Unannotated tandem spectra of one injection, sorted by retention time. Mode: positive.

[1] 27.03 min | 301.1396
97.0301 20 / 112.1014 22 / 123.1074 15 / 131.0568 16 / 139.0765 13 / 187.0790 21 / 189.1674 27 / 199.2399 27 / 203.0428 24 / 215.1816 26 / 227.2274 16 / 240.2747 91 / 245.1404 39 / 283.2287 100

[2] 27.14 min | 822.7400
521.4105 17 / 522.3911 49 / 523.4324 75 / 524.4156 96 / 525.3987 91 / 547.4213 26 / 548.4235 79 / 549.4248 100 / 550.4336 33 / 551.4102 36 / 575.4371 13 / 576.4655 60 / 577.4389 79 / 805.5781 29

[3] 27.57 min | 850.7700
549.4417 30 / 550.4526 95 / 551.4225 100 / 552.4295 2 / 553.5015 2 / 575.4360 16 / 576.4481 59 / 577.4323 81 / 578.4750 41 / 579.4404 45 / 603.5321 4 / 604.4713 15 / 605.4512 22 / 833.5864 32

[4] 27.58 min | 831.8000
523.5136 11 / 524.4993 30 / 525.4814 33 / 549.4786 8 / 569.5792 1 / 570.5739 25 / 571.5682 82 / 572.5452 100 / 575.5188 12 / 577.5990 5 / 603.5134 4 / 813.6953 3 / 814.7758 9

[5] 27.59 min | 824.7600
522.4974 1 / 523.4945 28 / 524.4910 76 / 525.5439 72 / 549.5092 25 / 550.5208 85 / 551.4904 100 / 552.4961 19 / 553.4990 20 / 577.5693 9 / 578.5339 37 / 579.5216 56 / 607.6200 1 / 807.7506 18

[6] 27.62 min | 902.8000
340.2883 1 / 576.4927 2 / 577.5802 1 / 601.4905 35 / 602.4759 98 / 603.4557 100 / 604.4581 41 / 605.4500 34 / 628.5953 1 / 629.5078 2 / 866.7736 2 / 867.6964 10 / 884.6852 16 / 885.6866 79

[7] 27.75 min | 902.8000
577.5491 5 / 578.5712 8 / 579.5557 6 / 600.5250 11 / 601.5744 27 / 602.5499 49 / 603.5585 60 / 604.5747 32 / 605.5692 34 / 628.5560 9 / 629.5827 12 / 867.8575 13 / 884.9827 17 / 885.7887 100

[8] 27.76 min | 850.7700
549.4735 8 / 550.4631 22 / 551.4429 42 / 552.4707 66 / 553.4570 68 / 575.4254 22 / 576.4772 83 / 577.4515 100 / 578.4755 14 / 579.5215 15 / 604.4942 3 / 605.5626 5 / 815.6495 4 / 833.7000 12

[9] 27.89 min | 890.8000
589.5287 28 / 590.5139 73 / 591.4984 100 / 592.5103 59 / 593.5067 62 / 601.4951 20 / 602.5063 75 / 603.4844 86 / 604.4866 23 / 605.4879 27 / 616.5057 16 / 617.5260 24 / 855.7192 13 / 873.7311 97

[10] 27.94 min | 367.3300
145.0097 78 / 159.0546 100 / 161.0764 34 / 173.0529 58 / 187.0735 30 / 199.0895 38 / 213.1116 43 / 227.1263 43 / 241.1371 92 / 255.1778 74 / 271.2383 36 / 283.2005 39 / 285.1790 30 / 311.2239 42

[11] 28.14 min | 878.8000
575.4304 2 / 576.4973 6 / 577.4927 34 / 578.4948 94 / 579.4464 100 / 580.4444 7 / 581.4473 6 / 603.5176 14 / 604.4992 53 / 605.4855 61 / 606.5096 1 / 607.4975 1 / 861.6103 23

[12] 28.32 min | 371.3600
136.0101 38 / 161.1150 37 / 162.0961 50 / 190.1406 42 / 234.1945 40 / 243.2283 36 / 244.2045 100 / 245.2001 57 / 258.2081 52 / 259.2382 43 / 260.2138 56 / 274.2159 46 / 288.2531 51 / 289.2327 50

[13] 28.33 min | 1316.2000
586.5759 31 / 807.1976 38 / 869.5148 45 / 889.7662 18 / 890.9600 14 / 1182.7693 31 / 1183.8694 22 / 1226.8771 30 / 1264.5146 25 / 1267.0269 95 / 1282.0950 22 / 1297.9749 61 / 1298.8826 100 / 1299.6216 41

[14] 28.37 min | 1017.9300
243.0857 3 / 257.1366 2 / 259.1187 2 / 287.1553 3 / 369.2347 100 / 493.4138 8 / 565.4600 6 / 635.5971 2 / 647.5187 28 / 649.5112 59 / 661.6124 3 / 729.6285 4 / 737.5636 3 / 741.6148 2

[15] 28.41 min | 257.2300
95.0942 11 / 109.0906 15 / 121.0906 34 / 133.0434 9 / 134.9876 56 / 147.0162 58 / 149.1329 31 / 161.0437 77 / 163.1688 10 / 175.0442 100 / 187.1750 24 / 201.1533 51 / 215.0866 15 / 229.1506 16

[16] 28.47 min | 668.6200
151.9921 1 / 327.1075 2 / 369.3495 42 / 370.3885 100 / 371.3474 58 / 372.3267 1 / 555.2531 1 / 580.4379 1 / 581.4792 2 / 597.7441 1 / 615.9307 1 / 633.5005 2 / 651.6922 11 / 655.6873 1

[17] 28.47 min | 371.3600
136.0292 48 / 162.0973 61 / 190.1128 46 / 204.1155 47 / 234.1825 62 / 244.1805 100 / 245.1914 68 / 258.2162 48 / 259.1979 55 / 260.1806 48 / 261.2196 43 / 274.2190 52 / 288.2300 60 / 289.2395 65

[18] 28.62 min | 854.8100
95.0852 5 / 97.1009 2 / 109.1009 4 / 123.1168 3 / 239.2366 7 / 240.2405 5 / 267.2680 2 / 268.2714 2 / 551.5032 17 / 552.5069 48 / 553.5101 49 / 579.5341 21 / 580.5380 85 / 581.5411 100

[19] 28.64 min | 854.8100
551.5209 19 / 552.4803 58 / 553.4687 59 / 579.5455 24 / 580.5251 92 / 581.4839 100 / 598.4620 1 / 608.5569 1 / 609.6291 1

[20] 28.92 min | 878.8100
551.3797 8 / 576.6226 2 / 577.4744 78 / 578.5107 39 / 579.4733 100 / 580.3923 2 / 597.4426 18 / 599.4535 12 / 603.4610 5 / 604.5505 22 / 605.4838 94 / 607.5381 3 / 623.4373 18 / 861.6963 16

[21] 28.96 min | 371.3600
161.1090 42 / 162.0788 49 / 190.1495 43 / 216.1524 46 / 230.2274 43 / 234.2164 40 / 243.2545 39 / 244.2146 100 / 245.2252 50 / 258.2191 52 / 259.2446 51 / 260.2735 65 / 274.2445 51 / 288.2924 53

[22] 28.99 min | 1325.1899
552.2099 24 / 673.5891 100 / 674.6860 69 / 914.7223 16 / 1072.4456 20 / 1193.0247 19 / 1237.3518 17 / 1263.4847 16 / 1265.3845 22 / 1266.9648 34 / 1267.9712 23 / 1268.7175 42 / 1294.0004 22 / 1294.9333 58

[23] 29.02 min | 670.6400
228.2759 6 / 257.1705 5 / 303.1668 100 / 369.3226 17 / 370.2436 12 / 371.3056 50 / 408.6696 6 / 444.2234 5 / 523.5637 7 / 555.3389 9 / 572.1617 5 / 610.3784 6 / 652.6379 30 / 653.5327 9

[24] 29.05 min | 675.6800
100.8887 2 / 109.1009 3 / 111.1164 2 / 135.1167 4 / 147.1179 3 / 149.1327 3 / 161.1319 4 / 225.1692 2 / 305.2447 76 / 306.2483 100 / 307.2510 35 / 369.3516 10 / 370.3549 18 / 371.3579 14

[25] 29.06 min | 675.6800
305.2472 89 / 306.2510 100 / 307.2482 42 / 369.3323 3 / 370.3481 6 / 371.3972 4 / 615.4747 1 / 657.5724 9 / 658.5458 2

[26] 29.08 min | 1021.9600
369.2698 81 / 370.2869 100 / 371.2802 30 / 651.5132 33 / 652.5068 47 / 653.6434 36 / 690.5371 16 / 691.6124 21 / 732.6202 15 / 733.6228 25 / 738.6534 25 / 739.6394 47 / 745.5839 18 / 1003.7489 16

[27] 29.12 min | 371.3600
135.1171 1 / 136.1203 2 / 148.1200 2 / 149.1319 1 / 150.1356 1 / 162.1357 2 / 176.1514 1 / 204.1818 1 / 216.1828 1 / 244.2141 1 / 258.2294 1 / 260.2459 1 / 261.2485 1 / 371.3582 100

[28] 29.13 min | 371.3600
148.0290 46 / 162.0691 62 / 190.0920 49 / 204.1426 51 / 216.1476 46 / 234.1418 61 / 244.1270 100 / 245.1306 64 / 259.1852 66 / 260.1802 55 / 261.2815 49 / 274.2156 41 / 288.2226 52 / 289.2088 74

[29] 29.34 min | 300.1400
90.0617 24 / 152.0567 33 / 169.1069 15 / 200.0536 38 / 200.8927 69 / 203.1161 26 / 239.2976 29 / 240.2789 41 / 245.0560 66 / 254.1298 27 / 258.0347 38 / 269.1602 44 / 282.1450 100 / 283.1314 80

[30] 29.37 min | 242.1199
97.9833 13 / 137.1480 6 / 142.0397 11 / 169.0404 30 / 182.0322 100 / 183.0962 23 / 184.0584 8 / 196.2011 13 / 197.1397 7 / 200.1132 15 / 207.1844 10 / 214.0168 9 / 224.1426 78 / 225.1044 30

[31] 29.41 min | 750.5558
321.1708 15 / 337.3709 18 / 609.5984 18 / 614.1617 27 / 626.5250 28 / 663.4850 31 / 665.3588 35 / 690.4592 48 / 691.3940 16 / 692.3998 47 / 706.5768 19 / 732.5666 100 / 733.5736 60 / 742.5629 16

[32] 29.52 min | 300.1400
110.0168 12 / 136.8333 5 / 148.1784 6 / 162.9911 5 / 195.2009 26 / 205.9182 13 / 209.0957 12 / 228.7502 25 / 242.2648 8 / 249.2752 10 / 263.9328 13 / 282.3452 100 / 283.2724 71 / 284.2303 13

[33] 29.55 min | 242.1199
144.0404 10 / 169.0954 33 / 178.2298 8 / 182.0360 100 / 183.1252 23 / 184.2002 19 / 196.1012 21 / 197.0583 12 / 199.2313 10 / 200.1448 35 / 214.2449 10 / 223.1415 22 / 224.0883 89 / 225.1436 47

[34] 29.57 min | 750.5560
610.0796 15 / 614.4233 18 / 620.4196 18 / 626.6913 22 / 663.4899 44 / 665.3899 24 / 676.4391 22 / 690.4593 46 / 691.5289 22 / 692.4752 21 / 704.5020 15 / 715.6675 22 / 732.5858 100 / 733.7043 19

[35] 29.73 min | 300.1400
98.0708 5 / 108.0284 4 / 123.0412 6 / 128.1629 10 / 131.1043 15 / 159.0904 9 / 212.0551 18 / 223.0759 12 / 224.1514 17 / 226.0283 5 / 240.0959 13 / 258.2005 9 / 282.2687 100 / 283.2166 61

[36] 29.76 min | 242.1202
98.1085 10 / 156.1158 7 / 157.1448 5 / 169.1977 21 / 181.9943 100 / 183.0830 34 / 184.1334 6 / 196.0620 6 / 200.2359 16 / 206.1992 9 / 214.0120 14 / 223.2207 12 / 224.1877 81 / 225.2337 28

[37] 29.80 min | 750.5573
590.5703 17 / 614.4241 19 / 615.2278 23 / 663.4559 52 / 664.9164 20 / 665.5903 27 / 690.5246 66 / 691.6700 23 / 692.4164 34 / 714.3129 19 / 715.4986 31 / 731.7219 44 / 732.5120 100 / 733.5485 88

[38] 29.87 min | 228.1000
109.0692 12 / 151.9214 18 / 167.9917 46 / 169.1175 14 / 170.0095 43 / 175.1199 10 / 182.1803 22 / 186.0975 16 / 186.9784 26 / 192.0997 40 / 193.0948 28 / 205.0387 10 / 210.0848 100 / 211.1445 67

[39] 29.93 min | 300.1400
93.0634 37 / 94.0170 20 / 114.1250 100 / 179.1036 39 / 236.2020 21 / 240.9846 32 / 241.8714 22 / 244.2413 60 / 254.2587 73 / 255.2731 90 / 255.9280 21 / 265.1865 68 / 282.1101 72 / 283.1374 57

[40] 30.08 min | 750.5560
614.1959 45 / 615.0721 25 / 660.4871 17 / 663.4809 23 / 665.2469 54 / 672.4559 26 / 674.0385 22 / 690.5346 46 / 692.3481 85 / 707.6085 21 / 715.9678 27 / 731.6910 34 / 732.5048 100 / 733.4451 48

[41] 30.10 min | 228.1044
113.1057 18 / 128.1384 17 / 133.9616 16 / 140.1861 20 / 168.0560 48 / 170.1793 59 / 175.1659 18 / 182.0583 26 / 186.1877 40 / 187.0219 41 / 193.0585 31 / 208.8153 18 / 210.0562 100 / 211.1588 52

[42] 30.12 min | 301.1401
122.9941 34 / 123.9761 13 / 153.0092 25 / 168.9600 33 / 177.0797 17 / 189.0806 30 / 195.1074 16 / 237.2104 27 / 240.2589 90 / 241.2005 20 / 245.0974 83 / 271.1497 13 / 283.1152 100 / 284.1922 37

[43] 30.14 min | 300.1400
96.9143 28 / 137.0594 27 / 138.0811 24 / 194.0520 23 / 197.0775 37 / 229.1804 44 / 243.1270 18 / 245.0853 37 / 254.2886 25 / 256.9102 18 / 268.2855 45 / 273.0899 31 / 282.0304 72 / 283.1628 100

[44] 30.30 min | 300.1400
113.9879 34 / 163.9208 22 / 168.0920 21 / 177.1737 41 / 199.1484 15 / 200.0819 14 / 212.0058 33 / 222.1441 12 / 240.1945 15 / 241.1684 26 / 265.1485 37 / 272.1261 16 / 282.2869 100 / 283.1878 87

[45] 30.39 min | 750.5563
614.1890 24 / 615.1549 22 / 620.2776 18 / 626.5567 22 / 663.3289 43 / 665.2856 36 / 690.2537 45 / 691.2585 22 / 692.3057 57 / 693.2543 17 / 714.3092 21 / 715.4079 23 / 732.4316 100 / 733.3960 36

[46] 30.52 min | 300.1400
93.0265 18 / 114.0345 23 / 196.9963 18 / 211.1515 22 / 218.2356 13 / 237.9648 21 / 240.0311 24 / 240.9589 28 / 242.9924 14 / 245.0392 64 / 265.0874 26 / 282.1538 46 / 283.0544 100 / 283.7558 24

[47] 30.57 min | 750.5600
303.3303 23 / 614.0510 47 / 620.5084 33 / 626.8483 30 / 656.4221 17 / 663.5447 62 / 665.4745 59 / 672.5605 19 / 676.6154 19 / 689.8978 39 / 690.6083 60 / 692.3683 85 / 732.6338 100 / 733.8167 49

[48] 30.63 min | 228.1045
112.0722 19 / 138.0203 12 / 140.0782 10 / 142.0149 13 / 166.0395 10 / 167.9951 53 / 170.1166 34 / 182.1477 42 / 186.1695 15 / 187.0385 26 / 192.1140 53 / 193.0531 37 / 210.1038 100 / 211.1814 71

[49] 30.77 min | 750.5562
614.1436 18 / 615.0944 21 / 618.2861 12 / 626.5388 14 / 663.1930 19 / 665.1520 35 / 690.4582 34 / 691.1877 21 / 692.3758 36 / 714.3597 12 / 715.4263 29 / 732.4518 55 / 733.3961 28 / 750.5554 100

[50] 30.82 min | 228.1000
112.0265 11 / 123.1048 10 / 152.0689 15 / 168.1173 58 / 169.1396 45 / 170.1373 33 / 182.1822 30 / 186.1643 26 / 187.0751 31 / 192.1887 46 / 193.2170 19 / 199.9706 10 / 210.1664 100 / 211.1532 73

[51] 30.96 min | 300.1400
123.0155 19 / 124.0804 15 / 155.0049 15 / 164.0942 17 / 166.0032 20 / 213.0143 15 / 236.2433 13 / 240.2646 16 / 241.2474 16 / 242.0391 16 / 255.2817 14 / 258.2093 23 / 282.0634 43 / 283.1598 100

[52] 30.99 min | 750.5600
593.2578 8 / 615.1671 16 / 663.2786 19 / 665.2161 23 / 686.9525 8 / 690.5208 19 / 691.3818 11 / 692.3416 37 / 714.2662 14 / 715.6077 10 / 731.6288 11 / 732.5156 54 / 733.5304 23 / 750.5623 100

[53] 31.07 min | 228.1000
112.0057 19 / 122.0618 8 / 152.1075 9 / 164.0181 7 / 164.9397 7 / 168.1153 39 / 170.1174 36 / 182.1397 14 / 186.2133 28 / 186.9890 16 / 192.2092 61 / 193.1313 31 / 210.0227 100 / 211.1953 69

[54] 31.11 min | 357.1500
123.0562 19 / 137.0405 27 / 192.9729 20 / 197.1098 26 / 209.1155 54 / 225.2251 17 / 245.0090 15 / 265.2304 22 / 269.1030 24 / 283.0824 46 / 297.2022 13 / 299.1725 19 / 339.2693 100 / 340.1994 17

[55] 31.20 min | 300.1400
106.0940 12 / 128.0797 31 / 156.1889 8 / 179.0935 8 / 186.0030 22 / 196.0798 12 / 220.1570 17 / 240.1384 42 / 245.1277 34 / 248.2646 11 / 269.2429 9 / 282.2211 28 / 283.0405 55 / 300.1397 100

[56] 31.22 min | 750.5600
614.2045 80 / 620.3346 51 / 663.6953 33 / 664.8559 36 / 665.7440 58 / 676.5087 38 / 690.3763 97 / 692.2344 79 / 712.0826 34 / 714.3209 42 / 715.5912 37 / 731.9346 36 / 732.5620 100 / 733.5034 80

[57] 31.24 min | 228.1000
113.8586 11 / 126.0376 26 / 146.8343 14 / 168.0654 82 / 169.1301 86 / 170.0874 100 / 171.0973 24 / 175.1596 11 / 186.1981 32 / 187.0007 45 / 192.2133 68 / 193.2029 17 / 200.1581 35 / 211.1747 71

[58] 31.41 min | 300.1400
114.0385 17 / 125.1103 23 / 139.9434 13 / 167.0340 25 / 186.0164 22 / 197.9378 20 / 220.1477 20 / 237.2035 16 / 239.8182 29 / 265.2821 12 / 280.1044 21 / 281.2351 20 / 282.2714 100 / 283.1610 63

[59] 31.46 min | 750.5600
614.1830 24 / 615.0364 24 / 620.4468 25 / 663.4986 49 / 665.2134 34 / 674.0448 18 / 690.5096 62 / 691.3221 36 / 692.3962 53 / 693.3478 19 / 715.5410 24 / 731.8172 25 / 732.5678 100 / 733.6292 65

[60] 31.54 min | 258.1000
122.1140 6 / 125.0993 7 / 180.1080 7 / 181.1720 8 / 184.1814 7 / 186.1194 7 / 197.8943 25 / 198.9239 6 / 201.0652 14 / 216.2234 14 / 223.1266 15 / 230.1605 14 / 240.2027 79 / 241.1678 100

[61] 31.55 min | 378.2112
104.8483 20 / 120.9679 20 / 123.0807 29 / 129.0046 21 / 236.0679 25 / 256.9761 19 / 261.0424 42 / 262.0465 100 / 279.0510 31 / 280.0578 85 / 360.1102 50 / 360.1850 29 / 360.2619 59 / 365.7166 25

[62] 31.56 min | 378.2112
97.0967 14 / 109.1125 14 / 111.0757 15 / 123.0607 12 / 242.0774 15 / 247.2263 11 / 248.1697 11 / 290.1073 13 / 318.2854 36 / 320.3375 11 / 334.2691 11 / 343.1960 12 / 360.3219 100 / 361.2711 23

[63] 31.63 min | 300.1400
82.9499 10 / 105.0316 5 / 152.8303 7 / 177.1670 14 / 187.1892 6 / 208.2017 20 / 209.1145 21 / 212.0682 12 / 226.0598 34 / 239.9006 18 / 245.0278 18 / 256.2565 10 / 264.3274 8 / 283.3073 100

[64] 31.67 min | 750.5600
490.2414 17 / 602.4638 17 / 614.2838 24 / 636.3301 22 / 663.5930 27 / 665.3558 40 / 676.4865 20 / 687.5623 17 / 690.3747 39 / 691.4349 24 / 692.3623 46 / 714.5806 15 / 732.5697 100 / 733.5719 39

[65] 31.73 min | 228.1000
98.1099 13 / 138.0538 5 / 139.1368 6 / 141.0674 8 / 153.9462 6 / 168.0645 47 / 169.1398 13 / 170.0274 65 / 186.0951 18 / 187.1053 18 / 192.1040 49 / 198.1329 7 / 210.0929 100 / 211.0747 58

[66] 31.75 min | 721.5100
123.0415 57 / 137.0569 36 / 181.0837 37 / 197.0792 37 / 255.1201 39 / 271.1140 31 / 357.1484 64 / 371.1627 100 / 372.1671 53 / 385.1762 25 / 549.3117 25 / 595.3365 47 / 605.3765 30 / 661.4369 24

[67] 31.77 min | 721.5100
443.2733 25 / 489.3357 18 / 545.4391 18 / 585.9891 27 / 591.4194 32 / 595.3246 34 / 633.4294 27 / 636.2778 29 / 661.3125 88 / 663.4016 25 / 685.4860 35 / 702.5731 26 / 703.7008 100 / 704.6096 25

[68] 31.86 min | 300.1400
90.0144 23 / 109.0019 19 / 114.0994 57 / 121.8352 33 / 139.0509 12 / 152.0664 12 / 222.9296 23 / 241.1177 27 / 245.1711 35 / 254.2953 22 / 264.2881 13 / 269.2414 38 / 282.2252 54 / 283.1920 100

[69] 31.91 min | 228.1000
111.9801 18 / 142.0109 12 / 164.0699 12 / 166.1777 10 / 167.8982 30 / 169.0729 22 / 170.0299 51 / 182.1094 26 / 187.1108 17 / 192.1095 38 / 193.1653 17 / 200.0843 9 / 210.1519 100 / 211.1853 46

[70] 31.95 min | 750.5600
295.0600 18 / 390.2071 22 / 519.3088 19 / 614.2278 33 / 615.0665 20 / 663.4792 24 / 665.2560 62 / 690.5914 37 / 691.7519 20 / 692.4060 78 / 714.0156 25 / 715.0231 26 / 732.5441 100 / 733.4480 48

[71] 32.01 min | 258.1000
71.0447 8 / 128.1196 14 / 147.1348 4 / 179.1668 5 / 185.2383 7 / 198.1324 8 / 199.0688 7 / 212.2117 20 / 213.2012 11 / 216.1778 5 / 223.2019 11 / 239.2553 11 / 240.2262 37 / 241.1318 100

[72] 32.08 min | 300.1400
111.9897 6 / 113.9857 15 / 140.0785 7 / 153.0547 7 / 166.0004 18 / 169.0323 10 / 198.9319 28 / 211.9343 12 / 215.0285 7 / 236.0231 7 / 242.2619 11 / 243.0112 6 / 282.0830 100 / 283.1691 43

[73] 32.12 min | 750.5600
501.1047 10 / 546.2919 10 / 615.1262 21 / 663.3887 25 / 665.2556 23 / 690.2244 22 / 691.2039 22 / 692.3250 31 / 693.3372 17 / 715.3910 19 / 731.5546 15 / 732.5635 49 / 733.5043 26 / 750.5546 100

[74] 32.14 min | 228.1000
112.0207 10 / 128.1527 8 / 166.0686 13 / 166.9748 12 / 168.0240 45 / 168.9609 43 / 170.0907 37 / 182.1428 19 / 187.0168 27 / 192.1233 35 / 193.1058 27 / 200.2073 21 / 210.1195 100 / 211.1255 63

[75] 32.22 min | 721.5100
123.0414 61 / 137.0565 24 / 181.0831 50 / 184.0750 27 / 197.0791 50 / 211.0944 27 / 329.1550 28 / 357.1473 60 / 371.1624 100 / 372.1605 32 / 373.1572 43 / 595.3333 36 / 605.3691 24 / 661.4277 29

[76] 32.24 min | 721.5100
397.2183 21 / 531.3344 23 / 585.1446 22 / 591.2272 34 / 595.3457 41 / 607.4006 17 / 633.3054 18 / 636.1033 43 / 661.3256 100 / 663.4816 36 / 685.3395 17 / 702.5637 44 / 703.6033 73 / 704.5158 40

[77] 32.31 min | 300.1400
114.0291 22 / 122.0349 32 / 153.1258 25 / 164.8456 30 / 179.1718 29 / 199.0993 31 / 200.1385 17 / 207.1554 17 / 228.0850 51 / 231.1771 35 / 240.0488 18 / 245.0384 59 / 282.1140 50 / 283.1222 100

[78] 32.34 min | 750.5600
613.3597 33 / 614.1963 64 / 615.1199 32 / 626.6209 37 / 636.3212 32 / 663.4991 29 / 665.3690 71 / 690.3507 57 / 691.5308 52 / 692.3523 94 / 715.4372 37 / 731.5593 39 / 732.6315 100 / 733.5613 72

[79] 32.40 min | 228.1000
99.0276 13 / 112.0363 21 / 127.9053 47 / 169.0313 45 / 170.0743 73 / 175.2172 19 / 180.0496 14 / 182.0974 35 / 186.2227 19 / 187.1351 34 / 192.1446 39 / 193.1219 24 / 210.2513 100 / 211.1569 99

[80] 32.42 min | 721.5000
123.0414 48 / 137.0567 26 / 181.0841 46 / 197.0784 38 / 237.1078 30 / 255.1215 36 / 357.1443 61 / 358.1501 28 / 371.1622 100 / 372.1660 45 / 373.1596 28 / 385.1828 27 / 386.1787 27 / 595.3365 35

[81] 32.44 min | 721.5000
573.3205 23 / 585.2733 32 / 595.2693 39 / 607.3265 25 / 633.1985 22 / 636.2737 34 / 636.9624 29 / 647.4673 26 / 661.4172 100 / 663.3365 57 / 675.5065 26 / 702.7203 60 / 703.5178 78 / 704.4278 34

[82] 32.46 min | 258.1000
158.0650 18 / 172.0691 6 / 183.0909 11 / 186.0883 9 / 188.1892 5 / 197.9086 15 / 201.1376 13 / 204.2274 7 / 212.0326 15 / 213.2372 19 / 230.2288 9 / 240.1794 74 / 241.1827 100 / 258.1020 8

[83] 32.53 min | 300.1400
67.0659 7 / 98.0853 14 / 159.0331 49 / 186.0158 8 / 196.0042 17 / 208.9918 15 / 217.1766 14 / 227.1191 19 / 235.0381 8 / 241.2204 33 / 242.3029 19 / 245.2668 24 / 272.2536 11 / 282.2621 100

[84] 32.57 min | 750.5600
614.1052 15 / 614.9717 19 / 626.6373 16 / 662.4445 17 / 663.5230 16 / 664.8104 25 / 665.4767 25 / 676.3772 15 / 690.5068 54 / 691.4619 16 / 692.3475 61 / 714.4403 18 / 715.4761 15 / 732.5834 100

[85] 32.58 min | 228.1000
100.1326 9 / 140.0839 11 / 152.1987 8 / 167.9634 38 / 169.1431 36 / 170.0213 69 / 175.1794 16 / 182.1521 53 / 186.1012 24 / 186.9993 30 / 193.2071 34 / 200.1651 14 / 210.1043 100 / 211.1008 34

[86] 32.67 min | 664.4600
377.2549 1 / 393.2482 1 / 395.2643 5 / 439.2036 2 / 440.2058 3 / 495.2657 23 / 496.2684 56 / 551.3275 24 / 552.3317 100 / 607.3895 6 / 608.3943 56 / 629.5341 6 / 647.5452 12 / 664.4626 12

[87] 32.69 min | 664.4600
551.2649 5 / 552.2767 19 / 606.8077 1 / 607.5761 16 / 608.3713 100 / 629.5179 11 / 646.4803 9 / 647.4405 9 / 664.4537 2

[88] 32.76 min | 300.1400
98.0806 40 / 155.1052 48 / 164.9935 18 / 206.9300 24 / 215.2621 13 / 231.9087 19 / 240.0419 29 / 245.0916 15 / 254.1970 33 / 259.3189 20 / 265.2888 24 / 281.2953 27 / 282.2271 100 / 283.1646 24

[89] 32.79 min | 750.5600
506.2089 19 / 613.9661 24 / 626.4926 26 / 662.6671 25 / 663.4810 49 / 665.1332 81 / 666.0594 19 / 690.2455 55 / 691.3367 58 / 692.3447 100 / 715.4549 22 / 731.6775 31 / 732.5569 77 / 733.4935 37

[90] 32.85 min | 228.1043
109.9968 22 / 112.0342 14 / 152.1363 12 / 167.9578 100 / 169.0119 32 / 169.9398 75 / 182.2116 33 / 186.0379 23 / 186.9723 47 / 192.1934 38 / 193.1387 22 / 200.1116 22 / 209.9969 68 / 211.1516 91

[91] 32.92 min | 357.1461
123.0318 10 / 136.9002 11 / 197.1483 9 / 209.0633 30 / 247.2111 7 / 265.2884 16 / 269.1534 7 / 283.1779 18 / 297.1862 9 / 311.2102 11 / 321.2236 7 / 339.2098 42 / 340.3546 6 / 357.1481 100

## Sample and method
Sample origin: Homo sapiens
Instrument: LTQ Velos ETD
Method: LC-MS/MS lipidomics, positive mode
Material: blood plasma
Clinical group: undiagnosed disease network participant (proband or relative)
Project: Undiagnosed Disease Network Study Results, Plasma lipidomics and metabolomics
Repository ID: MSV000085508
